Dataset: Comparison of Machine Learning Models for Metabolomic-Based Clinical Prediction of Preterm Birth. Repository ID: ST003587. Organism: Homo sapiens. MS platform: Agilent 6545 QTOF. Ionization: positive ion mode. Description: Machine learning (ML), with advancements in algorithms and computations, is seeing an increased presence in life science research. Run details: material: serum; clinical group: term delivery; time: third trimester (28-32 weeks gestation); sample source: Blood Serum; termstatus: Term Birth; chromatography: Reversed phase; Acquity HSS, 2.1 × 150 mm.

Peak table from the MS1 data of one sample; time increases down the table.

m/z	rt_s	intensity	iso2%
400.825	52	7.3e2	-
402.823	52	6.8e2	-
332.838	52	5.4e2	-
406.037	52	5.5e2	-
460.781	52	5.1e2	-
206.894	53	2.1e3	-
208.890	53	1.2e3	-
264.851	53	7.6e2	-
200.068	53	5.5e2	-
144.063	53	5.3e2	-
266.848	53	7.5e2	-
392.794	53	5.9e2	-
382.765	53	5.4e2	-
324.806	53	5.0e2	-
219.026	54	1.2e3	-
383.115	54	1.3e3	-
200.859	54	6.3e2	-
60.080	54	5.8e2	-
372.736	55	1.4e3	-
374.733	55	1.3e3	-
430.695	55	1.2e3	-
312.781	55	1.1e3	-
432.692	55	1.1e3	-
316.775	55	9.9e2	-
96.922	55	9.2e2	-
490.650	55	8.1e2	-
370.739	55	7.9e2	-
193.154	55	6.0e2	-
434.688	55	5.7e2	-
428.698	55	5.3e2	-
254.823	55	2.5e3	-
488.653	55	6.7e2	-
198.862	55	1.9e3	-
314.778	55	1.6e3	-
154.058	55	1.1e3	-
152.022	55	9.4e2	-
106.112	55	7.2e2	-
376.730	55	5.8e2	-
548.609	55	5.7e2	-
140.904	55	5.6e2	-
256.820	56	3.3e3	-
258.817	56	1.4e3	-
172.995	56	5.8e2	-
232.950	56	5.0e2	-
138.906	56	4.9e2	-
196.865	56	2.1e3	-
182.058	56	1.2e3	-
82.944	56	1.1e3	-
230.953	56	7.7e2	-
219.171	57	9.3e2	-
110.060	57	2.0e3	-
100.112	57	7.7e2	-
116.107	57	6.8e2	-
247.201	57	6.6e2	-
134.118	57	2.1e3	-
300.104	57	8.5e2	-
378.924	57	6.5e2	-
376.927	57	5.8e2	-
257.159	57	5.3e2	-
102.091	58	3.3e3	-
218.174	58	1.5e3	-
143.117	58	1.2e3	-
215.175	58	1.2e3	-
332.166	58	9.2e2	-
261.011	58	9.2e2	-
208.154	58	8.7e2	-
395.302	58	8.0e2	-
246.206	58	7.2e2	-
124.076	58	5.6e2	-
340.046	58	1.1e3	-
176.128	58	9.8e2	-
215.141	58	9.5e2	-
270.957	58	8.9e2	-
396.007	58	6.6e2	-
328.221	58	6.1e2	-
154.084	58	5.5e2	-
178.086	58	5.2e2	-
172.169	58	4.9e2	-
241.154	58	2.1e3	-
156.138	58	1.0e3	-
123.091	58	9.2e2	-
318.968	58	8.6e2	-
216.159	58	7.8e2	-
172.133	58	7.7e2	-
172.040	58	7.5e2	-
320.966	58	7.2e2	-
180.100	59	1.5e3	-
217.154	59	7.4e2	-
123.116	59	7.1e2	-
129.102	59	6.5e2	-
324.101	59	6.3e2	-
198.112	59	5.3e2	-
274.089	59	2.7e3	-
213.123	59	1.2e3	-
191.041	59	1.2e3	-
169.058	59	1.1e3	-
224.089	59	9.3e2	-
186.149	59	9.0e2	-
208.094	59	8.8e2	-
261.093	59	8.1e2	-
219.084	59	6.1e2	-
157.097	59	5.5e2	-
234.169	59	5.4e2	-
204.159	59	5.1e2	-
231.144	59	5.0e2	-
291.104	59	1.0e3	-
331.109	59	1.0e3	-
178.122	59	5.3e2	-
102.127	59	2.0e3	-
188.128	59	1.6e3	-
306.151	59	8.0e2	-
288.104	59	5.6e2	-
174.014	60	7.4e2	-
289.089	60	6.2e2	-
147.076	60	1.9e3	-
160.036	60	1.7e3	-
141.070	60	1.5e3	-
170.080	60	1.4e3	-
282.096	60	8.4e2	-
269.185	60	7.1e2	-
304.099	60	6.7e2	-
214.071	60	2.1e3	-
152.069	60	1.0e3	-
309.128	60	1.0e3	-
320.157	60	8.1e2	-
238.079	61	8.2e2	-
168.064	61	5.0e2	-
90.055	61	5.0e2	-
208.069	61	2.3e3	-
263.109	61	1.8e3	-
231.083	61	1.5e3	-
182.081	61	1.4e3	-
252.107	61	1.2e3	-
120.065	61	1.0e3	-
244.079	61	7.8e2	-
226.117	61	6.0e2	-
205.066	61	5.7e2	-
204.123	61	5.1e2	-
186.112	61	2.1e3	-
142.047	61	1.2e3	-
229.119	61	1.0e3	-
282.118	61	9.6e2	-
217.068	61	7.3e2	-
128.070	61	6.9e2	-
146.092	61	6.7e2	-
199.108	62	3.1e3	-
205.048	62	2.3e3	-
198.074	62	2.2e3	-
133.079	62	1.1e3	-
262.128	62	1.0e3	-
260.113	62	7.3e2	-
129.066	62	7.1e2	-
203.088	62	7.0e2	-
210.111	62	6.0e2	-
159.028	62	5.9e2	-
245.074	62	5.7e2	-
217.103	62	5.3e2	-
134.026	62	5.1e2	-
169.035	62	2.8e3	-
278.122	62	1.1e3	-
247.078	62	5.0e2	-
217.120	62	5.0e2	-
140.031	62	8.7e2	-
240.084	62	5.8e2	-
216.098	63	2.3e3	-
148.097	63	1.8e3	-
127.047	63	1.7e3	-
202.107	63	1.1e3	-
190.107	63	8.2e2	-
192.086	63	5.3e2	-
246.103	63	5.1e2	-
158.081	63	1.4e3	-
150.058	63	1.1e3	-
126.055	63	7.8e2	-
228.084	63	7.8e2	-
213.036	63	7.6e2	-
188.092	63	5.5e2	-
172.096	63	5.1e2	-
175.047	64	1.2e3	-
174.114	64	5.8e2	-
176.091	64	1.8e3	-
212.089	64	9.3e2	-
159.063	64	6.7e2	-
294.154	64	6.3e2	-
160.097	64	6.1e2	-
152.031	65	6.5e2	-
86.096	65	1.0e3	-
70.065	66	7.8e2	-
154.047	66	2.3e3	-
93.054	66	6.7e2	-
122.081	67	1.7e3	-
229.067	68	3.4e3	-
98.984	68	7.2e2	-
224.936	68	5.4e2	-
261.021	69	2.0e3	-
153.065	69	8.5e2	-
131.929	69	1.3e3	-
215.052	70	2.6e3	-
223.048	70	1.3e3	-
182.950	70	1.2e3	-
133.926	70	5.1e2	-
113.031	70	1.2e3	-
184.948	70	5.5e2	-
202.060	70	1.6e3	-
119.015	70	6.2e2	-
90.091	71	7.5e2	-
209.059	71	2.4e3	-
321.015	71	9.7e2	-
142.938	71	6.3e2	-
172.956	71	5.8e2	-
194.556	71	5.0e2	-
156.036	71	3.2e3	-
81.009	71	1.2e3	-
238.013	72	2.3e3	-
147.030	72	7.1e2	-
104.039	72	1.5e3	-
114.025	72	1.4e3	-
157.083	72	4.9e2	-
193.997	73	1.3e3	-
286.043	73	1.2e3	-
158.045	73	2.9e3	-
215.069	73	1.6e3	-
192.979	74	3.1e3	-
103.023	74	3.1e3	-
94.504	74	1.5e3	-
136.047	74	1.3e3	-
120.014	74	9.7e2	-
137.019	74	5.8e2	-
191.052	74	3.0e3	-
66.004	74	1.7e3	-
86.517	74	1.4e3	-
188.000	74	1.2e3	-
85.498	74	8.0e2	-
88.932	74	6.4e2	-
97.968	74	5.2e2	-
205.047	75	7.3e2	-
282.118	75	5.3e2	-
199.108	75	2.2e3	-
149.046	75	2.1e3	-
313.079	75	1.7e3	-
208.069	75	8.9e2	-
219.083	75	8.8e2	-
264.112	75	6.6e2	-
248.080	75	5.9e2	-
251.042	75	5.0e2	-
184.096	75	2.4e3	-
391.075	75	1.2e3	-
172.096	75	8.1e2	-
138.091	75	7.4e2	-
214.141	75	7.1e2	-
234.168	75	5.8e2	-
143.117	75	5.7e2	-
305.119	75	5.7e2	-
157.097	75	5.2e2	-
152.031	76	1.9e3	-
148.096	76	1.6e3	-
167.091	76	1.6e3	-
134.117	76	1.5e3	-
351.275	76	1.4e3	-
287.650	76	1.2e3	-
96.044	76	1.2e3	-
218.103	76	1.1e3	-
128.070	76	1.1e3	-
146.117	76	1.1e3	-
172.169	76	9.5e2	-
204.158	76	8.5e2	-
219.097	76	7.6e2	-
130.525	76	6.9e2	-
373.065	76	6.0e2	-
170.117	76	5.8e2	-
246.097	76	5.6e2	-
247.129	76	5.2e2	-
217.123	76	5.1e2	-
159.027	76	3.0e3	-
344.132	76	2.6e3	-
190.107	76	2.4e3	-
218.174	76	2.4e3	-
186.112	76	2.2e3	-
95.049	76	2.2e3	-
176.091	76	2.2e3	-
186.148	76	2.1e3	-
160.097	76	1.7e3	-
266.158	76	1.3e3	-
146.081	76	1.2e3	-
247.078	76	1.2e3	-
293.169	76	1.2e3	-
244.123	76	1.1e3	-
191.018	76	1.1e3	-
348.163	76	1.0e3	-
267.058	76	9.7e2	-
318.078	76	8.9e2	-
174.991	76	8.7e2	-
299.195	76	7.9e2	-
196.096	76	7.4e2	-
337.062	76	7.2e2	-
170.081	76	7.2e2	-
204.124	76	7.1e2	-
201.123	76	6.7e2	-
221.094	76	6.6e2	-
230.063	76	6.6e2	-
232.117	76	5.7e2	-
231.136	76	5.4e2	-
467.056	76	5.2e2	-
234.132	76	5.2e2	-
359.044	76	5.1e2	-
208.154	76	3.5e3	-
215.175	76	3.4e3	-
213.122	76	3.2e3	-
198.112	76	2.8e3	-
147.044	76	2.8e3	-
91.054	76	2.8e3	-
220.117	76	2.5e3	-
311.195	76	2.2e3	-
125.071	76	2.2e3	-
153.040	76	1.9e3	-
104.053	76	1.7e3	-
204.062	76	1.5e3	-
123.116	76	1.5e3	-
293.242	76	1.5e3	-
216.122	76	1.4e3	-
116.106	76	1.4e3	-
328.221	76	1.3e3	-
190.053	76	1.3e3	-
439.327	76	1.2e3	41
152.069	76	1.2e3	-
114.091	76	1.1e3	-
312.109	76	1.1e3	-
200.164	76	1.1e3	-
200.102	76	1.0e3	-
84.044	76	9.4e2	-
205.067	76	8.9e2	-
215.138	76	8.8e2	-
139.050	76	8.3e2	-
226.107	76	8.2e2	-
230.112	76	8.2e2	-
146.091	76	7.3e2	-
260.112	76	7.2e2	-
187.108	76	6.9e2	-
318.117	76	6.7e2	-
326.121	76	6.6e2	-
98.096	76	5.6e2	-
156.076	76	5.0e2	-
180.101	77	2.0e3	-
299.029	77	2.0e3	-
217.067	77	1.8e3	-
153.065	77	1.7e3	-
241.154	77	1.7e3	-
124.075	77	1.6e3	-
166.085	77	1.3e3	-
160.107	77	1.2e3	-
203.138	77	1.1e3	-
156.102	77	1.1e3	-
100.075	77	1.0e3	-
310.147	77	1.0e3	-
110.059	77	9.0e2	-
260.043	77	8.4e2	-
149.080	77	8.0e2	-
185.164	77	7.7e2	-
184.057	77	7.7e2	-
214.107	77	7.4e2	-
200.127	77	7.4e2	-
212.999	77	7.3e2	-
326.242	77	6.9e2	-
303.030	77	5.9e2	-
227.138	77	5.9e2	-
140.142	77	5.4e2	-
170.012	77	5.4e2	-
139.074	77	5.3e2	-
112.049	77	5.3e2	-
56.049	77	5.0e2	-
261.093	77	1.3e3	-
198.148	77	1.0e3	-
237.000	77	8.7e2	-
315.001	77	7.8e2	-
243.083	77	7.7e2	-
230.138	77	5.9e2	-
224.089	77	5.5e2	-
231.083	77	3.5e3	-
276.143	77	3.0e3	-
140.041	77	1.9e3	-
214.068	77	1.6e3	-
337.145	77	1.3e3	-
176.549	77	1.1e3	-
316.135	77	1.0e3	-
172.132	77	9.2e2	-
188.092	77	6.2e2	-
233.099	78	1.1e3	-
210.111	78	5.8e2	-
221.032	78	2.8e3	-
89.070	78	8.1e2	-
122.096	78	5.8e2	-
196.042	78	1.6e3	-
143.032	78	1.5e3	-
162.017	78	6.1e2	-
175.047	79	7.8e2	-
209.089	79	7.2e2	-
244.993	79	1.7e3	-
172.040	79	8.4e2	-
159.063	80	1.3e3	-
337.040	80	1.6e3	-
